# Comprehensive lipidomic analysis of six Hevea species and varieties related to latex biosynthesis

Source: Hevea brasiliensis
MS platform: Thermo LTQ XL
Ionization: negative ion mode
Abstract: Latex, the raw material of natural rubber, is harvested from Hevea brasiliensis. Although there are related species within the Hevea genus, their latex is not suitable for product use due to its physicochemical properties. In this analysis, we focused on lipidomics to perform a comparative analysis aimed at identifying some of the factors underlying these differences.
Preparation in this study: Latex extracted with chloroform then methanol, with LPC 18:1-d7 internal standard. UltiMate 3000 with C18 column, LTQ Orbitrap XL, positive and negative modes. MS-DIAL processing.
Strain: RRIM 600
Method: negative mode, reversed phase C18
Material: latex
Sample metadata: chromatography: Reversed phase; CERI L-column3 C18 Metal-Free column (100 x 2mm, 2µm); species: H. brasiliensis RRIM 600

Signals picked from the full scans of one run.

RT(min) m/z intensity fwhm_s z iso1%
26.01 714.2 1.2e4 248 - -
26.01 1232.9 4.1e3 14 - -
26.08 233.2 6.9e3 243 - -
26.08 1091.8 6.4e3 31 1 99
26.18 1257.9 1.0e4 14 1 60
26.18 485.3 6.0e3 30 - -
26.25 250.2 2.7e3 35 - -
26.31 789.2 6.2e4 314 1 53
26.31 593.2 3.9e4 17 1 33
26.31 501.1 2.9e4 17 1 36
26.31 881.2 2.5e4 312 1 60
26.31 805.2 1.7e4 306 - -
26.31 486.3 7.7e3 24 - -
26.31 425.1 7.0e3 38 - -
26.31 685.2 7.0e3 59 - -
26.31 531.0 6.1e3 31 - -
26.31 711.2 4.7e3 32 - -
26.31 715.2 3.9e3 165 - -
26.31 305.1 3.6e3 35 - -
26.31 638.2 2.9e3 57 - -
26.38 1078.3 3.1e3 68 - -
26.45 807.2 2.4e3 35 - -
26.52 249.1 1.6e4 28 - -
26.52 219.8 2.1e3 30 - -
26.59 637.1 6.2e3 139 - -
26.64 1093.8 8.3e3 13 1 82
26.71 1344.9 2.6e3 28 - -
26.93 1262.7 2.3e3 30 - -
27.18 1002.3 4.9e3 244 - -
27.18 219.8 2.1e3 31 - -
27.30 295.0 2.2e3 28 - -
27.36 686.2 2.3e3 48 - -
27.42 1514.1 4.0e3 20 1 111
27.42 944.2 3.0e3 46 - -
27.70 1507.1 5.1e3 14 - -
27.70 1490.1 4.6e3 14 - -
27.70 807.2 3.8e3 214 - -
27.73 1516.1 9.8e3 10 1 81
27.73 250.1 2.9e3 22 - -
27.94 1122.3 2.7e3 97 - -
